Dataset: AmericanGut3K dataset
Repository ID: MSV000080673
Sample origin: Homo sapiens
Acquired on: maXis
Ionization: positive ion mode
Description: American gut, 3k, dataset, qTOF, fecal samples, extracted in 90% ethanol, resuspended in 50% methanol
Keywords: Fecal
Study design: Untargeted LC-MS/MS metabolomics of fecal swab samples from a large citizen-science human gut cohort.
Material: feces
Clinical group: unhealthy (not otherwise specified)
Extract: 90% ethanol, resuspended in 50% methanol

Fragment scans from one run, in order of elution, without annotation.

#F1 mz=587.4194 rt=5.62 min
587.4188; 19.42
584.2764; 4.86
570.3889; 5.90
569.3914; 24.82
200.1733; 15.53
199.1709; 100.00
177.1140; 3.58
133.0865; 6.81
89.0595; 3.63

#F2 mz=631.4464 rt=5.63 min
631.4450; 19.78
614.4186; 4.89
613.4167; 13.35
200.1744; 12.52
199.1712; 100.00
177.1132; 3.39
133.0872; 7.23
89.0601; 6.38

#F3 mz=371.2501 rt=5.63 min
369.2353; 3.28
358.0070; 3.13
353.2471; 16.79
335.2378; 25.38
249.1842; 5.08
249.1559; 3.13
243.1707; 5.30
237.1835; 12.99
227.1443; 3.13
219.1750; 14.48
215.1447; 3.13
175.1171; 4.40
173.0985; 4.25
161.0990; 10.67
159.1185; 3.96
159.0793; 5.00
147.0806; 20.22
135.1156; 4.11
122.0674; 8.36
121.0646; 100.00
109.1023; 4.03
101.0628; 4.93

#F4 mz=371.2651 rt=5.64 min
354.2566; 4.04
353.2484; 24.76
336.2396; 4.38
335.2394; 17.58
263.2023; 3.05
249.1899; 4.04
237.1847; 6.02
219.1738; 6.49
175.1077; 3.01
173.0951; 4.47
169.1241; 3.18
161.0947; 4.90
147.0811; 11.52
135.0845; 6.49
122.0684; 6.88
121.0658; 100.00

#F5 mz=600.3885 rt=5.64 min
600.3934; 31.23
598.3374; 5.44
597.2659; 4.72
588.6541; 5.63
580.6279; 4.72
537.3071; 5.81
516.7599; 6.53
475.3221; 6.35
471.0122; 5.08
447.2988; 5.08
440.2268; 9.25
423.2543; 4.72
363.1674; 4.72
359.2233; 5.26
207.1368; 6.53
200.1709; 13.98
199.1699; 100.00
175.1507; 7.26
136.1174; 5.81
128.0372; 5.26
119.0855; 4.72
89.0616; 8.17

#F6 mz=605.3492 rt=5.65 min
605.3551; 100.00
603.4087; 4.37
603.3361; 5.89
603.2330; 3.25
592.3643; 4.88
585.3051; 3.76
561.3187; 3.96
557.3064; 3.05
547.3500; 13.62
481.2651; 3.86
471.4070; 3.35
470.2544; 3.15
451.2209; 4.78
404.2922; 3.96
282.1419; 2.95
281.1609; 4.88
271.2145; 3.66
219.0437; 4.57
199.1317; 3.25
174.1342; 2.85
106.0747; 3.05
103.0334; 3.05

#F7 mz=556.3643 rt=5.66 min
556.3685; 42.19
554.3775; 10.67
554.3284; 8.19
554.2572; 9.18
553.3082; 13.89
496.2587; 7.45
435.3155; 11.16
377.2335; 10.42
315.2069; 15.64
297.1716; 8.69
228.9625; 8.44
228.2524; 8.94
211.2074; 8.69
203.1286; 16.87
200.1384; 8.69
199.1709; 100.00
193.0952; 9.92
190.9733; 9.18
171.1416; 7.45
145.0681; 8.19
125.1381; 8.69
89.0616; 7.94

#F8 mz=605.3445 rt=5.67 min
603.4114; 80.82
603.3393; 100.00
602.4043; 58.93
602.2347; 43.84
601.9904; 45.22
599.3495; 39.75
579.0387; 46.61
553.0324; 41.10
547.3379; 68.52
520.7537; 42.49
439.2101; 54.81
416.3026; 46.61
399.7815; 60.28
292.2314; 41.10
292.1576; 45.22
291.2387; 41.10
287.1514; 54.81
277.0992; 64.40
227.1834; 46.61
190.0854; 39.75
149.0976; 38.37
90.0624; 45.22

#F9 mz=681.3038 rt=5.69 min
681.3106; 30.32
679.4202; 100.00
678.3610; 3.60
632.0267; 3.92
621.2866; 6.79
602.3577; 3.39
507.9090; 4.03
507.2864; 5.20
501.2339; 3.60
441.2246; 8.70
417.7684; 4.88
340.2545; 6.57
309.1750; 4.14
298.1617; 3.39
254.0625; 3.29
242.2803; 4.24
227.1994; 4.14
205.1056; 4.35
135.0255; 3.82
133.1058; 3.82
124.0373; 4.24
89.0612; 9.12

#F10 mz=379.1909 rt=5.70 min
379.1911; 100.00
377.2339; 5.38
377.1670; 7.18
359.2239; 7.69
343.2839; 7.43
300.1789; 4.36
285.7867; 4.36
241.0808; 8.20
227.2080; 6.92
195.0280; 4.36
189.1007; 4.36
185.1299; 5.90
184.0063; 4.87
153.0430; 4.10
143.0612; 5.64
99.1185; 6.92

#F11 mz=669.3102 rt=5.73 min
669.3142; 100.00
667.3308; 51.07
666.7018; 7.41
611.2904; 6.48
609.2910; 10.03
607.3101; 14.66
550.2561; 7.25
549.2792; 11.11
547.2865; 20.06
489.2411; 7.25
488.2691; 7.25
487.2626; 8.33
485.3774; 6.17
428.2467; 6.63
427.2417; 6.48
369.2015; 6.95
228.1843; 8.18
227.1806; 21.91
185.1336; 10.80
171.1189; 7.87
143.0870; 7.41
80.0538; 6.33

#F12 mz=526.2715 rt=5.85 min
526.2738; 100.00
524.2890; 17.90
523.2852; 24.77
511.3782; 12.33
468.2475; 6.66
467.2501; 9.27
466.2544; 15.39
465.2474; 56.77
463.2784; 10.37
411.1651; 6.55
406.2266; 9.17
405.2252; 33.19
371.2307; 8.52
346.2000; 5.90
345.2037; 41.03
285.1866; 8.19
161.1307; 8.40
147.1178; 11.57
133.1020; 10.59
133.0875; 16.69
119.0858; 12.01
91.0528; 7.86

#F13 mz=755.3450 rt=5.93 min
755.3441; 100.00
753.4977; 30.47
753.3676; 34.38
696.3524; 10.41
695.3301; 42.33
693.3378; 5.71
636.3076; 6.16
635.3009; 16.58
634.3147; 4.93
575.2889; 6.05
515.2607; 10.86
457.3192; 6.27
374.2396; 8.51
297.2386; 9.30
293.2296; 6.05
254.1979; 5.37
253.1930; 9.07
233.1497; 5.71
183.1193; 15.56
169.0960; 5.60
141.0034; 5.37
133.0988; 6.27

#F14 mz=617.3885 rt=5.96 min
617.3873; 100.00
558.0168; 15.47
540.0026; 42.33
477.9863; 27.34
476.0008; 21.56
455.9867; 15.47
413.9760; 16.72
393.9719; 24.22
301.2140; 11.25
289.9462; 11.88
287.9454; 20.63
285.9522; 14.38
277.0885; 12.19
267.9373; 14.84
254.9271; 11.56
248.9175; 13.28
247.9335; 13.90
246.9282; 13.60
245.9393; 17.50
243.9411; 19.07
212.9156; 20.00
155.1039; 11.88

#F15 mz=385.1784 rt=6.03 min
385.1785; 100.00
383.1633; 13.79
374.0562; 4.96
370.2445; 3.41
366.3073; 3.72
363.9738; 2.79
363.1574; 5.27
360.2122; 2.95
342.2220; 4.50
329.2123; 3.26
223.1310; 3.41
188.1575; 2.79
185.1549; 4.81
177.1277; 5.27
147.1196; 4.19
138.0641; 5.27
81.0686; 4.34

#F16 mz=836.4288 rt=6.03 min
836.4271; 39.40
781.3642; 100.00
780.3954; 34.84
759.3848; 39.89
757.4076; 21.22
737.4923; 24.74
733.7229; 19.70
721.3464; 39.40
694.6420; 21.72
541.2719; 24.74
459.2877; 20.70
399.2560; 23.74
385.1802; 29.81
339.2263; 41.41
297.2149; 29.30
280.2187; 21.22
279.2135; 72.22
279.1151; 24.74
211.1480; 26.76
177.1142; 27.27
167.0984; 23.74
121.1030; 22.73

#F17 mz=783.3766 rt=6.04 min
783.3743; 91.06
781.3966; 100.00
781.3232; 20.53
781.0037; 18.21
780.4620; 16.22
779.3738; 26.49
777.3849; 12.25
773.9871; 16.55
761.3554; 12.25
760.3439; 12.59
724.3967; 19.20
723.3605; 13.90
721.3976; 19.87
720.3582; 13.57
637.8987; 14.90
601.3250; 14.23
483.2714; 23.18
423.2501; 13.57
283.1728; 12.59
255.1685; 12.25
203.9866; 12.92
131.0914; 24.83

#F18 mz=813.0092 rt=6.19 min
813.0086; 100.00
811.4717; 10.77
811.0386; 53.91
810.5297; 60.25
804.4849; 10.11
802.5220; 6.82
802.0259; 12.93
407.2026; 7.60
291.2324; 11.67
265.1650; 8.86
247.2101; 12.99
228.2073; 12.68
227.2013; 98.05
221.1372; 12.51
177.1132; 31.84
166.0899; 7.66
133.0859; 48.41
124.0811; 6.82
117.0925; 6.70
102.0684; 6.52
89.0609; 37.35
87.0458; 8.80

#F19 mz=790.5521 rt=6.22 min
790.5510; 62.06
789.0233; 3.59
773.5266; 5.88
228.2052; 15.27
227.2019; 100.00
177.1128; 4.65
133.0869; 8.31
89.0610; 7.41

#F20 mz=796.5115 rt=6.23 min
796.5121; 100.00
794.9731; 1.55
794.4748; 2.96
793.9759; 7.05
793.4741; 9.14
792.5603; 3.35
595.3361; 1.44
228.2066; 2.39
227.2035; 4.65
89.0615; 1.72

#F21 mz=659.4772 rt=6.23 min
659.4766; 28.83
642.4509; 6.44
641.4471; 17.90
228.2056; 15.66
227.2018; 100.00
177.1133; 4.59
133.0867; 7.93
89.0604; 6.75

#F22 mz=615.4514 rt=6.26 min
615.4508; 21.36
598.4240; 6.24
597.4207; 20.01
228.2049; 15.56
227.2017; 100.00
177.1126; 3.03
133.0865; 6.10
89.0606; 4.42

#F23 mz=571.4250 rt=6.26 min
571.4252; 8.71
554.3971; 4.89
553.3953; 14.65
228.2051; 13.02
227.2018; 100.00
133.0863; 4.31
89.0605; 3.88

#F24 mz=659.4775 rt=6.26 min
659.4766; 16.66
642.4515; 3.28
641.4466; 9.05
228.2051; 14.39
227.2016; 100.00
133.0873; 6.37
89.0602; 5.50

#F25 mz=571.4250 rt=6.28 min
571.4236; 11.05
554.3988; 5.40
553.3954; 16.67
228.2052; 13.61
227.2018; 100.00
133.0871; 3.87
89.0603; 3.87

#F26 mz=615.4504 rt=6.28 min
615.4520; 13.24
598.4239; 5.13
597.4218; 13.07
228.2053; 15.09
227.2017; 100.00
133.0863; 4.95
89.0603; 4.85

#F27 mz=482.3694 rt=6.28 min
482.3694; 7.87
465.3425; 15.60
228.2045; 16.92
227.2020; 100.00

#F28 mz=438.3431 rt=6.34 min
438.3458; 3.35
421.3165; 14.28
228.2050; 14.71
227.2018; 100.00

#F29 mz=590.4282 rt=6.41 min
590.4311; 100.00
575.4008; 5.80
574.4084; 8.73
573.3980; 35.72
509.2754; 6.84
447.2458; 4.06
292.2335; 11.59
291.2277; 11.85
273.2212; 4.50
247.2095; 30.20
232.1368; 5.10
191.1116; 4.15
179.0198; 4.06
177.1189; 8.22
149.0979; 4.24
147.0791; 8.13
135.0833; 4.67
133.0869; 25.68
121.0678; 14.01
89.0607; 23.10
87.0458; 6.66
85.1030; 12.89

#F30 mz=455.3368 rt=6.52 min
455.3368; 100.00
453.3120; 6.42
453.2688; 7.31
396.2910; 3.78
368.2744; 4.91
356.0227; 4.03
315.1556; 4.16
298.8801; 5.29
290.9935; 3.78
223.1714; 3.78
217.0822; 4.03
199.1738; 4.28
187.1428; 5.54
179.1440; 3.65
177.1092; 3.65
175.1508; 3.53
166.0913; 3.90
131.0871; 4.16
117.0917; 4.03
115.0370; 8.81
89.0606; 3.90
81.0727; 10.83

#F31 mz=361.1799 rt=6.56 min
361.1772; 100.00
341.2888; 5.39
337.2209; 7.13
316.2392; 3.48
299.2252; 5.39
236.0259; 4.87
180.1828; 4.35
179.1802; 4.35
179.0950; 4.52
161.0437; 6.26
95.0826; 10.61
77.0074; 4.70
74.9726; 6.43

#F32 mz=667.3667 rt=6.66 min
667.3658; 100.00
665.3840; 20.08
664.8995; 3.41
664.4426; 4.49
664.3948; 4.15
663.8959; 4.08
663.4440; 3.55
651.4454; 3.28
608.3364; 6.90
607.3395; 18.87
605.3649; 5.96
547.3259; 7.97
487.2928; 9.50
427.2812; 5.15
325.2758; 7.09
255.1640; 3.55
254.1577; 4.02
253.2156; 4.55
213.1502; 3.35
210.1153; 3.68
161.1302; 3.61
89.0611; 5.69

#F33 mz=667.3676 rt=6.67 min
667.3691; 100.00
665.3899; 21.59
665.0457; 3.24
664.4635; 9.20
664.4268; 4.70
664.3880; 3.58
660.8748; 3.78
608.3602; 7.95
607.3391; 21.72
605.3836; 3.84
548.3298; 6.23
547.3253; 8.15
487.3066; 9.74
485.3192; 4.83
427.2857; 4.10
377.2420; 2.91
369.3252; 3.44
325.2788; 4.37
253.2099; 3.38
227.2038; 3.38
105.0709; 4.37
89.0590; 5.10

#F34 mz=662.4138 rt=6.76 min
662.4207; 100.00
660.4271; 12.80
659.4927; 9.52
607.3467; 15.60
605.3836; 12.64
603.3627; 9.68
585.3550; 15.60
547.2947; 8.70
545.3516; 7.06
465.3282; 12.97
443.3156; 7.06
405.2814; 10.67
344.2511; 7.39
292.8535; 9.35
221.1372; 12.64
177.1101; 15.60
166.0910; 8.70
149.1319; 15.43
144.0774; 7.22
135.1193; 13.62
133.0874; 14.78
89.0619; 11.49

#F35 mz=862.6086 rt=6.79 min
862.6094; 46.00
845.5825; 3.20
256.2370; 15.39
255.2332; 100.00
177.1144; 3.53
133.0861; 8.23
87.0449; 4.96

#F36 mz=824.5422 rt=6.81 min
824.5421; 100.00
821.5880; 1.51
820.5828; 2.15
595.3290; 2.80
256.2345; 3.60
255.2323; 4.05

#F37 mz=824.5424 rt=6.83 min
824.5428; 100.00
821.5994; 2.01
820.5970; 2.34
595.3339; 1.66
256.2382; 3.33

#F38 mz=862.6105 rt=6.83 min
862.6121; 44.92
859.4984; 3.86
846.5901; 3.11
256.2351; 23.07
255.2334; 100.00
133.0891; 9.20
89.0614; 5.34

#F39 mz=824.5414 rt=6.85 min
824.5424; 100.00
822.5253; 1.74
821.5871; 2.55
820.5852; 2.30
595.3262; 4.49
256.2357; 3.33
255.2357; 3.83

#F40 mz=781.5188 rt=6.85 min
781.5195; 11.55
779.5129; 100.00

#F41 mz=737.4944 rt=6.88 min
737.4944; 10.06
735.4869; 100.00

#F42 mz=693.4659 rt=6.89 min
693.4669; 10.91
691.4609; 100.00

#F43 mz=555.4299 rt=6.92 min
555.4299; 6.96
538.4008; 6.07
537.3995; 15.59
256.2361; 15.87
255.2329; 100.00
89.0601; 3.06

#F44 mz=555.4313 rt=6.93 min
555.4301; 6.93
538.4006; 3.78
537.4009; 14.75
256.2368; 15.69
255.2332; 100.00

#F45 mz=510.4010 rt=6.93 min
510.4035; 12.10
494.3789; 3.86
493.3779; 17.99
256.2367; 26.76
255.2336; 100.00
227.2035; 3.03
133.0862; 3.99

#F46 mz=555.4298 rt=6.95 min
555.4285; 7.70
538.4036; 5.78
537.4011; 13.93
256.2370; 17.11
255.2333; 100.00

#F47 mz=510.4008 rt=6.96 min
510.3994; 11.85
494.3770; 4.51
493.3751; 20.64
256.2356; 20.54
255.2333; 100.00

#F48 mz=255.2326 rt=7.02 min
255.2341; 100.00
239.1603; 21.09
214.2541; 9.64
212.2387; 5.21
130.1220; 4.17
124.0482; 9.38
102.0900; 4.17
88.0770; 7.29
86.1077; 7.81
85.0650; 5.21

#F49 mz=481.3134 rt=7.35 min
481.3086; 100.00
479.3361; 24.77
470.3154; 4.32
374.8045; 4.32
285.2725; 3.27
284.2684; 22.08
283.2643; 95.12
283.1681; 3.97
262.1222; 4.56
252.9667; 4.91
239.2352; 11.80
226.1514; 3.62
225.0521; 4.44
221.1351; 5.02
177.1132; 11.68
175.0955; 4.44
173.0121; 5.02
133.0841; 12.15
123.1180; 3.04
117.0915; 3.39
89.0604; 7.24
81.0707; 4.67

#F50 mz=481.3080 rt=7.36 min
481.3088; 100.00
479.3379; 8.78
478.2499; 1.96
333.1877; 1.71
285.2692; 3.51
284.2648; 13.55
283.2645; 49.80
255.1026; 2.56
254.1441; 1.81
223.1588; 1.61
221.1352; 2.61
199.1285; 2.96
177.1117; 5.98
159.1061; 1.86
151.0955; 2.01
145.0822; 2.56
134.0902; 1.81
133.0898; 11.10
123.0458; 1.81
121.0638; 1.81
93.1057; 1.71
89.0601; 12.45

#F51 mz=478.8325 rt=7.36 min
478.8332; 5.52
471.3186; 6.26
438.2512; 5.89
367.7617; 5.16
351.2440; 6.26
284.2632; 24.30
283.2654; 100.00
260.9375; 5.89
239.2364; 13.81
232.1373; 6.26
225.0608; 5.71
210.1197; 6.26
188.1041; 4.97
177.1097; 10.13
166.0997; 7.00
164.1045; 5.89
155.1017; 5.34
134.0918; 6.26
133.0910; 24.68
102.0689; 6.63
89.0587; 4.79
81.0712; 4.97

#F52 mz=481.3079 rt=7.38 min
481.3097; 100.00
479.3367; 6.29
478.8078; 2.32
470.8155; 2.14
470.3203; 3.49
421.2464; 1.17
284.2655; 6.45
283.2640; 36.96
239.2399; 1.96
199.1764; 1.76
177.1137; 5.12
155.1925; 1.32
155.1020; 1.50
134.0941; 1.15
133.0847; 5.73
110.1061; 1.17
109.1023; 1.25
89.0622; 4.46
87.0450; 1.88

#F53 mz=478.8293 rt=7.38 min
477.3187; 6.88
470.8134; 7.82
458.4463; 3.91
422.9669; 4.18
403.2349; 3.51
387.2341; 4.72
342.1966; 3.78
333.1947; 6.48
284.2688; 13.50
283.2641; 100.00
239.2421; 12.55
236.1507; 4.59
166.0860; 4.45
165.1650; 3.51
135.1068; 5.13
133.0878; 14.84
123.1186; 4.45
97.1022; 4.86
89.0603; 12.28
81.0724; 4.86

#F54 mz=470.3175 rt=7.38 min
468.3726; 9.30
451.1791; 8.72
433.3646; 8.72
425.0756; 8.72
322.3054; 12.79
312.8106; 11.05
309.1929; 9.01
284.2673; 48.28
283.2650; 100.00
283.1825; 9.88
272.1828; 9.30
239.2392; 38.09
221.1385; 13.08
215.0509; 8.43
188.1023; 9.01
177.1624; 10.17
177.1121; 19.19
171.0655; 12.50
166.0939; 13.37
133.0957; 9.88
133.0790; 10.17
89.0602; 19.48

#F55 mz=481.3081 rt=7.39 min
481.3072; 100.00
479.3359; 1.83
470.8240; 0.94
421.2520; 0.84
414.0946; 0.92
311.2667; 0.86
310.1889; 0.92
286.2690; 0.97
284.2660; 6.09
283.2639; 23.06
283.2105; 0.89
240.2435; 1.00
188.1014; 1.05
178.1185; 1.21
177.1119; 1.32
171.1409; 0.92
149.1304; 1.21
134.0903; 1.62
133.0876; 3.85
97.1014; 1.56
95.0875; 0.81
89.0612; 1.32

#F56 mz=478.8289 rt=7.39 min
476.3089; 4.03
462.3961; 5.97
438.2919; 4.68
422.8362; 4.19
400.3081; 4.19
378.2154; 5.48
373.7717; 4.19
351.6981; 4.35
284.2760; 4.84
284.2477; 5.00
283.2637; 100.00
271.1763; 3.55
255.2294; 4.35
240.2386; 7.26
222.1485; 6.77
142.0461; 3.87
133.0868; 15.81
109.1071; 4.19
98.9840; 6.93
95.0873; 3.71
89.0585; 9.19
87.0456; 4.19

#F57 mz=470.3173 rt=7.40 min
467.3050; 16.88
371.1005; 5.12
351.2047; 8.54
322.3029; 7.40
285.2734; 7.78
284.2968; 4.93
284.2704; 5.12
283.2643; 100.00
283.2275; 5.50
266.0618; 5.50
257.2343; 4.74
239.2330; 4.55
233.1783; 6.07
232.1326; 12.52
225.1543; 4.93
194.0469; 4.93
188.1073; 5.31
157.0831; 5.12
134.0900; 5.88
133.0862; 10.82
90.0605; 4.55
89.0616; 11.96

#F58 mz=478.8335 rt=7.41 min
458.9378; 15.67
440.8282; 11.98
435.3863; 16.13
418.3012; 12.45
412.7317; 15.67
284.2620; 34.11
284.2306; 12.90
283.2652; 100.00
255.2325; 14.28
249.9920; 17.05
227.1980; 12.45
210.1113; 17.05
191.1072; 11.98
188.1055; 19.36
184.8876; 17.05
166.0945; 13.37
140.9634; 13.37
134.0883; 14.75
133.0877; 23.96
97.1026; 11.06
89.0642; 16.13
85.1005; 11.98

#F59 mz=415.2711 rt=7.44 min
413.2991; 29.32
413.2670; 16.75
398.3075; 12.05
355.2856; 13.09
312.2621; 10.99
285.2661; 10.47
284.2838; 22.51
283.2615; 100.00
275.2751; 13.09
253.2495; 11.52
240.2536; 14.66
239.2293; 9.95
221.1446; 13.09
200.1719; 14.14
197.1295; 16.23
174.0824; 16.75
153.1581; 14.14
152.9065; 12.05
137.1364; 10.47
89.0621; 26.18
87.0441; 14.14
80.9451; 15.18

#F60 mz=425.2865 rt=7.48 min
425.2855; 100.00
420.9772; 5.54
390.2778; 7.07
383.2459; 5.23
379.9224; 9.84
373.4268; 13.84
355.2784; 7.07
294.0750; 11.38
284.8204; 9.84
263.8978; 8.62
243.1229; 8.92
239.2458; 11.08
208.1173; 7.39
205.9940; 9.54
201.1678; 7.07
191.1096; 8.92
189.0862; 10.16
169.1052; 7.69
165.0943; 18.77
150.1403; 10.16
149.0968; 10.16
91.0528; 11.69

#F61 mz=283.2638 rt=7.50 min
283.2661; 100.00
242.2792; 3.55
240.8817; 3.73
239.1504; 5.04
229.8688; 3.92
222.2304; 3.17
190.8784; 4.10
151.1487; 5.78
135.1213; 3.73
100.0503; 5.60
89.0640; 7.09

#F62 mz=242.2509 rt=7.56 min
242.2473; 100.00
240.7320; 6.40
209.1495; 10.10
124.1201; 13.47
109.1004; 8.42
97.1009; 8.08

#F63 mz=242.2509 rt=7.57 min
223.2319; 51.99
85.1005; 100.00
